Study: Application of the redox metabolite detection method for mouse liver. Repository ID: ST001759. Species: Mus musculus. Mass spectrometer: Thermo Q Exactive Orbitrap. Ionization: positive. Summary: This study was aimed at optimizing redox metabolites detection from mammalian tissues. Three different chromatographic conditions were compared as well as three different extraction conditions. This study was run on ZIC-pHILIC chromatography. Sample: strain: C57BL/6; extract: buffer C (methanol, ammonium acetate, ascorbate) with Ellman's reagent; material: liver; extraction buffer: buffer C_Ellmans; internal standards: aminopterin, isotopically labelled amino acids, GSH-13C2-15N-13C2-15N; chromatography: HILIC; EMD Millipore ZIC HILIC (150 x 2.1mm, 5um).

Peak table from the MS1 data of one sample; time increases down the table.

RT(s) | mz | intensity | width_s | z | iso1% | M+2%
8 | 74.060 | 4.3e4 | 95 | - | - | -
10 | 141.066 | 3.1e4 | 8 | - | - | -
11 | 358.201 | 5.3e4 | 95 | - | - | -
11 | 410.186 | 4.5e4 | 36 | - | - | -
13 | 74.113 | 1.6e5 | 27 | - | - | -
13 | 178.986 | 4.4e4 | 9 | - | - | -
13 | 237.170 | 4.1e4 | 97 | - | - | -
13 | 200.968 | 4.0e4 | 86 | - | - | -
14 | 125.096 | 3.3e4 | 14 | - | - | -
14 | 169.002 | 3.2e4 | 38 | - | - | -
14 | 860.768 | 2.7e4 | 17 | - | - | -
16 | 208.934 | 5.6e4 | 86 | - | - | -
16 | 892.829 | 3.9e4 | 95 | - | - | -
16 | 101.071 | 3.4e4 | 47 | - | - | -
16 | 220.178 | 2.9e4 | 18 | - | - | -
17 | 99.055 | 4.7e4 | 90 | - | - | -
17 | 253.180 | 4.3e4 | 86 | - | - | -
17 | 173.154 | 4.0e4 | 44 | - | - | -
17 | 118.065 | 3.0e4 | 17 | - | - | -
17 | 188.948 | 3.0e4 | 24 | - | - | -
19 | 214.984 | 4.6e4 | 92 | - | - | -
19 | 172.097 | 3.7e4 | 97 | - | - | -
19 | 432.238 | 3.7e4 | 11 | - | - | -
19 | 121.040 | 3.3e4 | 12 | - | - | -
20 | 74.080 | 1.3e5 | 42 | - | - | -
20 | 238.099 | 3.2e4 | 27 | - | - | -
20 | 177.113 | 2.8e4 | 15 | - | - | -
20 | 153.139 | 2.8e4 | 12 | - | - | -
22 | 222.950 | 4.4e4 | 60 | - | - | -
22 | 165.991 | 4.4e4 | 47 | - | - | -
22 | 308.279 | 3.1e4 | 9 | - | - | -
23 | 226.159 | 4.2e4 | 80 | - | - | -
25 | 156.991 | 5.0e4 | 90 | - | - | -
25 | 230.916 | 4.8e4 | 93 | - | - | -
25 | 629.553 | 3.5e4 | 83 | - | - | -
27 | 244.933 | 4.4e4 | 93 | - | - | -
27 | 158.190 | 3.3e4 | 80 | - | - | -
27 | 275.258 | 2.6e4 | 15 | - | - | -
27 | 111.117 | 2.3e4 | 11 | - | - | -
28 | 611.184 | 3.5e4 | 78 | - | - | -
28 | 958.877 | 3.3e4 | 21 | - | - | -
28 | 169.122 | 3.3e4 | 83 | - | - | -
28 | 289.273 | 3.1e4 | 27 | - | - | -
28 | 123.117 | 3.1e4 | 20 | - | - | -
28 | 306.300 | 2.8e4 | 14 | - | - | -
30 | 241.155 | 3.8e4 | 14 | - | - | -
30 | 296.243 | 2.7e4 | 12 | - | - | -
31 | 839.786 | 3.6e4 | 45 | - | - | -
31 | 154.098 | 3.3e4 | 48 | - | - | -
31 | 300.169 | 3.1e4 | 30 | - | - | -
31 | 150.128 | 2.5e4 | 11 | - | - | -
34 | 450.369 | 3.2e4 | 11 | - | - | -
34 | 164.067 | 3.0e4 | 15 | - | - | -
34 | 118.068 | 2.6e4 | 15 | - | - | -
34 | 522.281 | 2.5e4 | 11 | - | - | -
36 | 226.097 | 3.3e4 | 24 | - | - | -
37 | 188.130 | 3.9e4 | 33 | - | - | -
37 | 178.036 | 3.8e4 | 86 | - | - | -
37 | 211.169 | 3.6e4 | 35 | - | - | -
37 | 305.171 | 3.3e4 | 77 | - | - | -
37 | 741.678 | 3.0e4 | 14 | - | - | -
37 | 665.466 | 3.0e4 | 62 | - | - | -
37 | 310.222 | 2.3e4 | 12 | - | - | -
40 | 215.158 | 6.3e4 | 71 | - | - | -
40 | 136.076 | 3.0e4 | 21 | - | - | -
40 | 378.260 | 2.7e4 | 12 | - | - | -
42 | 168.123 | 3.5e4 | 59 | - | - | -
42 | 284.206 | 3.1e4 | 42 | - | - | -
42 | 422.338 | 2.7e4 | 24 | - | - | -
43 | 413.341 | 3.6e4 | 11 | - | - | -
43 | 200.165 | 3.6e4 | 84 | - | - | -
43 | 115.964 | 3.4e4 | 90 | - | - | -
43 | 88.112 | 3.0e4 | 17 | - | - | -
45 | 432.387 | 3.5e4 | 15 | - | - | -
45 | 266.915 | 3.4e4 | 30 | - | - | -
45 | 759.221 | 2.8e4 | 20 | - | - | -
46 | 225.196 | 3.6e4 | 78 | - | - | -
46 | 220.199 | 2.8e4 | 18 | - | - | -
48 | 122.060 | 3.0e4 | 60 | - | - | -
51 | 118.069 | 2.6e4 | 9 | - | - | -
52 | 480.234 | 4.0e4 | 17 | - | - | -
52 | 229.086 | 2.8e4 | 24 | - | - | -
52 | 287.221 | 2.7e4 | 24 | - | - | -
52 | 97.076 | 2.2e4 | 11 | - | - | -
54 | 139.112 | 4.1e4 | 90 | - | - | -
54 | 306.300 | 3.9e4 | 62 | - | - | -
54 | 332.005 | 3.5e4 | 66 | - | - | -
54 | 74.103 | 3.1e4 | 18 | - | - | -
54 | 280.105 | 3.1e4 | 41 | - | - | -
54 | 165.139 | 3.1e4 | 18 | - | - | -
55 | 891.818 | 3.2e4 | 62 | - | - | -
55 | 126.091 | 3.1e4 | 8 | - | - | -
55 | 185.154 | 2.4e4 | 14 | - | - | -
55 | 188.948 | 2.3e4 | 12 | - | - | -
57 | 291.253 | 3.8e4 | 59 | - | - | -
57 | 860.767 | 3.1e4 | 24 | - | - | -
57 | 211.169 | 3.1e4 | 12 | - | - | -
57 | 317.149 | 3.0e4 | 42 | - | - | -
57 | 189.149 | 2.7e4 | 21 | - | - | -
57 | 752.514 | 2.6e4 | 21 | - | - | -
57 | 685.202 | 2.5e4 | 15 | - | - | -
57 | 156.077 | 2.5e4 | 27 | - | - | -
57 | 169.002 | 2.4e4 | 14 | - | - | -
58 | 74.114 | 7.6e4 | 36 | - | - | -
58 | 577.413 | 4.1e4 | 97 | - | - | -
58 | 141.066 | 3.0e4 | 35 | - | - | -
58 | 142.086 | 3.0e4 | 11 | - | - | -
58 | 143.107 | 3.0e4 | 39 | - | - | -
58 | 600.468 | 3.0e4 | 9 | - | - | -
58 | 332.999 | 2.6e4 | 14 | - | - | -
60 | 934.873 | 3.8e4 | 15 | - | - | -
60 | 410.186 | 3.3e4 | 51 | - | - | -
60 | 238.200 | 3.1e4 | 36 | - | - | -
60 | 898.782 | 3.0e4 | 29 | - | - | -
60 | 626.534 | 2.5e4 | 15 | - | - | -
61 | 811.756 | 4.3e4 | 80 | - | - | -
61 | 614.483 | 3.7e4 | 87 | - | - | -
61 | 658.509 | 3.4e4 | 23 | - | - | -
61 | 448.351 | 3.3e4 | 11 | - | - | -
61 | 125.096 | 3.1e4 | 33 | - | - | -
63 | 112.076 | 3.0e4 | 21 | - | - | -
63 | 183.102 | 2.9e4 | 39 | - | - | -
63 | 127.075 | 2.5e4 | 14 | - | - | -
64 | 489.304 | 4.0e4 | 26 | - | - | -
64 | 769.709 | 3.7e4 | 87 | - | - | -
64 | 123.117 | 3.5e4 | 30 | - | - | -
64 | 346.310 | 2.9e4 | 27 | - | - | -
64 | 356.222 | 2.3e4 | 18 | - | - | -
66 | 280.162 | 2.6e4 | 11 | - | - | -
67 | 151.012 | 2.3e4 | 15 | - | - | -
69 | 74.101 | 8.2e4 | 20 | - | - | -
69 | 471.105 | 2.5e4 | 20 | - | - | -
70 | 155.118 | 3.2e4 | 42 | - | - | -
70 | 235.180 | 2.7e4 | 11 | - | - | -
70 | 139.075 | 2.6e4 | 17 | - | - | -
72 | 168.946 | 3.5e4 | 35 | - | - | -
73 | 926.814 | 3.9e4 | 81 | - | - | -
73 | 241.155 | 3.5e4 | 57 | - | - | -
73 | 461.273 | 2.5e4 | 12 | - | - | -
75 | 710.628 | 4.9e4 | 68 | - | - | -
75 | 934.873 | 4.5e4 | 27 | - | - | -
75 | 417.377 | 3.5e4 | 63 | - | - | -
75 | 201.087 | 3.1e4 | 32 | - | - | -
75 | 376.060 | 3.0e4 | 23 | - | - | -
75 | 138.103 | 2.5e4 | 9 | - | - | -
75 | 439.382 | 2.4e4 | 12 | - | - | -
76 | 173.154 | 2.9e4 | 38 | - | - | -
76 | 127.087 | 2.6e4 | 18 | - | - | -
76 | 127.112 | 2.6e4 | 12 | - | - | -
78 | 142.086 | 2.9e4 | 24 | - | - | -
79 | 364.136 | 4.0e4 | 72 | - | - | -
79 | 189.149 | 3.3e4 | 29 | - | - | -
79 | 405.300 | 2.9e4 | 21 | - | - | -
81 | 444.308 | 4.2e4 | 74 | - | - | -
81 | 126.128 | 2.8e4 | 29 | - | - | -
81 | 333.300 | 2.7e4 | 21 | - | - | -
81 | 87.044 | 2.6e4 | 14 | - | - | -
81 | 109.101 | 2.5e4 | 27 | - | - | -
81 | 185.154 | 2.4e4 | 11 | - | - | -
81 | 392.373 | 2.3e4 | 27 | - | - | -
82 | 251.047 | 3.9e4 | 63 | - | - | -
82 | 74.103 | 3.3e4 | 21 | - | - | -
82 | 860.767 | 2.7e4 | 15 | - | - | -
82 | 207.124 | 2.6e4 | 14 | - | - | -
84 | 422.338 | 3.4e4 | 30 | - | - | -
84 | 240.143 | 2.9e4 | 24 | - | - | -
85 | 308.279 | 3.6e4 | 69 | - | - | -
85 | 128.071 | 3.1e4 | 30 | - | - | -
85 | 781.709 | 2.6e4 | 9 | - | - | -
85 | 293.196 | 2.6e4 | 21 | - | - | -
87 | 275.258 | 3.6e4 | 36 | - | - | -
87 | 139.075 | 2.6e4 | 17 | - | - | -
87 | 250.892 | 2.5e4 | 12 | - | - | -
87 | 169.002 | 2.5e4 | 12 | - | - | -
87 | 332.999 | 2.5e4 | 15 | - | - | -
88 | 74.099 | 1.7e5 | 39 | - | - | -
88 | 74.089 | 3.7e4 | 11 | - | - | -
88 | 186.149 | 3.3e4 | 39 | - | - | -
88 | 229.086 | 3.0e4 | 27 | - | - | -
88 | 274.910 | 2.7e4 | 21 | - | - | -
90 | 521.439 | 3.0e4 | 17 | - | - | -
90 | 164.067 | 2.9e4 | 20 | - | - | -
90 | 278.269 | 2.8e4 | 23 | - | - | -
90 | 88.022 | 2.4e4 | 11 | - | - | -
90 | 472.363 | 2.0e4 | 11 | - | - | -
91 | 247.227 | 3.2e4 | 27 | - | - | -
91 | 280.162 | 2.7e4 | 11 | - | - | -
91 | 277.237 | 2.6e4 | 15 | - | - | -
91 | 198.113 | 2.4e4 | 14 | - | - | -
91 | 793.709 | 2.1e4 | 27 | - | - | -
93 | 337.296 | 3.4e4 | 59 | - | - | -
93 | 280.105 | 2.8e4 | 9 | - | - | -
93 | 752.514 | 2.5e4 | 9 | - | - | -
93 | 185.154 | 2.3e4 | 8 | - | - | -
93 | 376.060 | 2.2e4 | 8 | - | - | -
94 | 238.099 | 2.6e4 | 36 | - | - | -
94 | 102.055 | 2.1e4 | 9 | - | - | -
96 | 417.040 | 3.8e4 | 90 | - | - | -
96 | 226.098 | 2.9e4 | 39 | - | - | -
96 | 127.075 | 2.7e4 | 23 | - | - | -
96 | 478.389 | 2.6e4 | 11 | - | - | -
97 | 234.918 | 5.2e4 | 66 | - | - | -
97 | 471.105 | 3.2e4 | 20 | - | - | -
97 | 320.316 | 2.9e4 | 9 | - | - | -
97 | 767.694 | 2.8e4 | 30 | - | - | -
97 | 432.387 | 2.7e4 | 11 | - | - | -
97 | 658.509 | 2.5e4 | 17 | - | - | -
99 | 168.123 | 3.9e4 | 24 | - | - | -
99 | 123.117 | 3.0e4 | 27 | - | - | -
99 | 287.221 | 2.7e4 | 26 | - | - | -
100 | 415.042 | 6.8e4 | 92 | - | - | -
100 | 847.755 | 3.0e4 | 48 | - | - | -
102 | 682.597 | 4.3e4 | 59 | - | - | -
103 | 339.311 | 5.7e4 | 62 | - | - | -
103 | 898.782 | 5.1e4 | 23 | - | - | -
105 | 909.545 | 1.6e5 | 9 | - | - | -
105 | 749.532 | 1.5e5 | 7 | - | - | -
105 | 864.573 | 1.2e5 | 6 | - | - | -
105 | 651.534 | 1.1e5 | 10 | - | - | -
105 | 788.546 | 1.1e5 | 7 | - | - | -
105 | 361.273 | 8.8e4 | 6 | - | - | -
106 | 664.586 | 1.6e5 | 15 | - | - | -
106 | 623.502 | 1.3e5 | 15 | - | - | -
106 | 911.561 | 1.3e5 | 6 | - | - | -
106 | 656.524 | 1.2e5 | 6 | - | - | -
106 | 100.510 | 9.5e4 | 6 | - | - | -
106 | 712.586 | 8.2e4 | 7 | - | - | -
106 | 100.508 | 7.5e4 | 6 | - | - | -
108 | 632.524 | 1.5e5 | 7 | - | - | -
108 | 880.587 | 1.4e5 | 9 | 1 | 67 | -
108 | 682.362 | 1.4e5 | 6 | - | - | -
108 | 900.559 | 1.1e5 | 6 | - | - | -
108 | 445.331 | 7.6e4 | 7 | - | - | -
109 | 852.555 | 1.4e5 | 12 | - | - | -
109 | 85.394 | 1.4e5 | 24 | - | - | -
109 | 89.952 | 1.1e5 | 19 | - | - | -
109 | 702.213 | 9.4e4 | 7 | - | - | -
109 | 85.169 | 9.1e4 | 10 | - | - | -
109 | 223.063 | 8.0e4 | 13 | - | - | -
109 | 538.519 | 7.4e4 | 7 | - | - | -
111 | 92.731 | 1.7e5 | 15 | - | - | -
111 | 371.101 | 1.6e5 | 13 | - | - | -
111 | 788.520 | 1.6e5 | 12 | - | - | -
111 | 824.615 | 1.5e5 | 19 | 1 | 66 | -
111 | 86.726 | 1.5e5 | 13 | - | - | -
111 | 92.844 | 1.3e5 | 12 | - | - | -
111 | 796.617 | 1.2e5 | 10 | - | - | -
111 | 84.730 | 1.2e5 | 12 | - | - | -
111 | 85.393 | 1.2e5 | 24 | - | - | -
111 | 82.278 | 1.1e5 | 13 | - | - | -
111 | 82.280 | 1.1e5 | 15 | - | - | -
111 | 92.619 | 1.1e5 | 12 | - | - | -
111 | 85.056 | 1.1e5 | 18 | - | - | -
111 | 85.058 | 1.0e5 | 15 | - | - | -
111 | 85.170 | 1.0e5 | 13 | - | - | -
111 | 89.393 | 1.0e5 | 9 | - | - | -
111 | 89.394 | 1.0e5 | 10 | - | - | -
111 | 90.290 | 9.5e4 | 18 | - | - | -
111 | 201.641 | 8.3e4 | 9 | - | - | -
111 | 87.621 | 8.0e4 | 18 | - | - | -
111 | 403.305 | 7.4e4 | 77 | - | - | -
111 | 85.505 | 6.5e4 | 12 | - | - | -
112 | 424.363 | 1.6e5 | 16 | - | - | -
112 | 748.526 | 1.4e5 | 13 | - | - | -
112 | 189.641 | 1.2e5 | 15 | - | - | -
112 | 690.505 | 1.2e5 | 24 | - | - | -
112 | 92.620 | 1.2e5 | 13 | - | - | -
112 | 81.393 | 1.1e5 | 22 | - | - | -
112 | 820.614 | 1.1e5 | 18 | - | - | -
112 | 84.732 | 1.0e5 | 13 | - | - | -
112 | 818.604 | 1.0e5 | 12 | - | - | -
112 | 512.416 | 1.0e5 | 24 | - | - | -
112 | 91.770 | 8.3e4 | 6 | - | - | -
112 | 81.617 | 8.2e4 | 13 | - | - | -
112 | 90.401 | 6.8e4 | 7 | - | - | -
114 | 807.649 | 1.5e5 | 10 | - | - | -
114 | 839.632 | 1.5e5 | 18 | - | - | -
114 | 502.040 | 1.3e5 | 9 | - | - | -
114 | 758.007 | 6.1e4 | 12 | - | - | -
115 | 470.068 | 1.4e5 | 12 | - | - | -
115 | 758.220 | 1.3e5 | 22 | - | - | -
115 | 81.394 | 1.2e5 | 21 | - | - | -
115 | 720.551 | 1.1e5 | 15 | - | - | -
115 | 101.096 | 9.8e4 | 15 | - | - | -
115 | 214.253 | 8.1e4 | 13 | - | - | -
117 | 731.605 | 1.6e5 | 33 | - | - | -
117 | 775.601 | 1.5e5 | 21 | - | - | -
117 | 332.206 | 1.1e5 | 10 | - | - | -
117 | 707.540 | 1.0e5 | 12 | - | - | -
117 | 239.149 | 8.5e4 | 7 | - | - | -
117 | 250.086 | 8.5e4 | 10 | - | - | -
117 | 81.504 | 6.1e4 | 9 | - | - | -
117 | 81.506 | 6.1e4 | 6 | - | - | -
118 | 361.273 | 1.7e5 | 10 | - | - | -
118 | 621.302 | 1.1e5 | 9 | - | - | -
118 | 277.199 | 1.0e5 | 12 | - | - | -
118 | 720.589 | 9.3e4 | 15 | - | - | -
118 | 715.510 | 6.3e4 | 7 | - | - | -
118 | 399.346 | 5.8e4 | 6 | - | - | -
120 | 552.403 | 1.4e5 | 10 | - | - | -
120 | 339.263 | 9.8e4 | 13 | - | - | -
120 | 199.169 | 9.6e4 | 9 | - | - | -
120 | 380.336 | 7.3e4 | 12 | - | - | -
120 | 372.065 | 6.1e4 | 10 | - | - | -
120 | 166.097 | 5.8e4 | 7 | - | - | -
121 | 526.293 | 1.3e5 | 16 | - | - | -
121 | 345.274 | 8.5e4 | 7 | - | - | -
121 | 374.063 | 6.5e4 | 6 | - | - | -
123 | 209.154 | 1.6e5 | 9 | - | - | -
123 | 502.293 | 1.4e5 | 13 | - | - | -
123 | 550.387 | 1.3e5 | 7 | - | - | -
123 | 388.393 | 6.6e4 | 7 | - | - | -
124 | 454.389 | 1.3e5 | 10 | - | - | -
124 | 252.997 | 9.3e4 | 13 | - | - | -
126 | 428.373 | 1.3e5 | 10 | - | - | -
126 | 169.170 | 6.7e4 | 9 | - | - | -
127 | 532.385 | 1.5e5 | 265 | - | - | -
127 | 219.122 | 1.4e5 | 6 | - | - | -
130 | 237.092 | 1.5e5 | 10 | - | - | -
130 | 168.039 | 1.4e5 | 16 | - | - | -
130 | 183.078 | 1.3e5 | 36 | - | - | -
132 | 154.023 | 1.4e5 | 12 | - | - | -
132 | 167.007 | 1.2e5 | 16 | - | - | -
132 | 153.028 | 9.7e4 | 12 | - | - | -
132 | 91.769 | 9.6e4 | 16 | - | - | -
133 | 495.327 | 1.4e5 | 12 | - | - | -
136 | 498.288 | 1.4e5 | 7 | - | - | -
136 | 142.123 | 9.2e4 | 24 | - | - | -
138 | 480.278 | 1.4e5 | 7 | - | - | -
138 | 488.358 | 1.2e5 | 33 | - | - | -
139 | 226.076 | 1.4e5 | 9 | - | - | -
139 | 773.586 | 1.1e5 | 13 | - | - | -
139 | 102.091 | 1.0e5 | 30 | - | - | -
139 | 460.269 | 9.3e4 | 214 | - | - | -
139 | 905.592 | 6.9e4 | 15 | - | - | -
139 | 214.180 | 6.8e4 | 30 | - | - | -
141 | 388.254 | 1.3e5 | 9 | - | - | -
141 | 238.058 | 1.3e5 | 10 | - | - | -
141 | 322.295 | 8.6e4 | 318 | - | - | -
141 | 815.631 | 8.2e4 | 25 | - | - | -
141 | 421.321 | 5.9e4 | 34 | - | - | -
142 | 157.133 | 8.3e4 | 18 | - | - | -
142 | 380.337 | 7.6e4 | 9 | - | - | -
142 | 849.772 | 7.2e4 | 86 | - | - | -
142 | 408.368 | 5.8e4 | 34 | - | - | -
144 | 73.065 | 1.3e5 | 34 | - | - | -
144 | 518.432 | 7.5e4 | 94 | - | - | -
144 | 115.112 | 6.6e4 | 61 | - | - | -
144 | 284.331 | 5.5e4 | 79 | - | - | -
144 | 180.087 | 5.2e4 | 9 | - | - | -
145 | 409.183 | 1.4e5 | 252 | - | - | -
145 | 438.379 | 1.2e5 | 249 | - | - | -
145 | 394.353 | 1.1e5 | 10 | - | - | -
145 | 636.165 | 9.8e4 | 9 | - | - | -
145 | 794.604 | 7.5e4 | 18 | - | - | -
145 | 758.625 | 5.0e4 | 6 | - | - | -
147 | 235.100 | 1.5e5 | 9 | - | - | -
147 | 231.170 | 1.5e5 | 9 | - | - | -
147 | 211.180 | 1.4e5 | 66 | - | - | -
147 | 149.071 | 1.4e5 | 6 | - | - | -
147 | 400.152 | 1.3e5 | 6 | - | - | -
147 | 416.110 | 1.3e5 | 6 | - | - | -
147 | 312.362 | 8.9e4 | 48 | - | - | -
147 | 156.138 | 6.7e4 | 85 | - | - | -
147 | 512.416 | 6.5e4 | 125 | - | - | -
147 | 141.139 | 5.8e4 | 85 | - | - | -
147 | 200.165 | 4.7e4 | 6 | - | - | -
148 | 432.107 | 1.3e5 | 7 | - | - | -
148 | 404.075 | 9.5e4 | 7 | - | - | -
148 | 610.183 | 8.4e4 | 13 | - | - | -
148 | 209.154 | 7.5e4 | 42 | - | - | -
148 | 388.393 | 6.0e4 | 64 | - | - | -
148 | 341.397 | 5.6e4 | 15 | - | - | -
150 | 226.099 | 1.2e5 | 16 | - | - | -
150 | 656.582 | 1.1e5 | 76 | - | - | -
150 | 546.464 | 6.5e4 | 72 | - | - | -
150 | 648.628 | 6.4e4 | 27 | - | - | -
150 | 369.351 | 6.3e4 | 27 | - | - | -
150 | 97.991 | 5.3e4 | 64 | - | - | -
150 | 268.104 | 4.3e4 | 7 | - | - | -
150 | 435.300 | 4.2e4 | 13 | - | - | -
151 | 576.410 | 1.5e5 | 276 | - | - | -
151 | 240.180 | 1.4e5 | 13 | - | - | -
151 | 209.073 | 1.3e5 | 15 | - | - | -
151 | 295.120 | 8.4e4 | 15 | - | - | -
151 | 117.139 | 7.4e4 | 55 | - | - | -
151 | 113.060 | 7.3e4 | 61 | - | - | -
153 | 211.070 | 5.3e4 | 7 | - | - | -
153 | 242.112 | 4.5e4 | 16 | - | - | -
154 | 128.107 | 9.1e4 | 18 | - | - | -
154 | 212.149 | 7.2e4 | 12 | - | - | -
156 | 240.115 | 1.4e5 | 15 | - | - | -
156 | 875.788 | 1.1e5 | 38 | - | - | -
156 | 215.158 | 5.7e4 | 6 | - | - | -
156 | 103.955 | 4.6e4 | 10 | - | - | -
156 | 621.439 | 4.0e4 | 30 | - | - | -
156 | 174.112 | 4.0e4 | 10 | - | - | -
157 | 128.953 | 7.5e4 | 48 | - | - | -
157 | 432.238 | 6.3e4 | 39 | - | - | -
159 | 906.844 | 7.8e4 | 69 | - | - | -
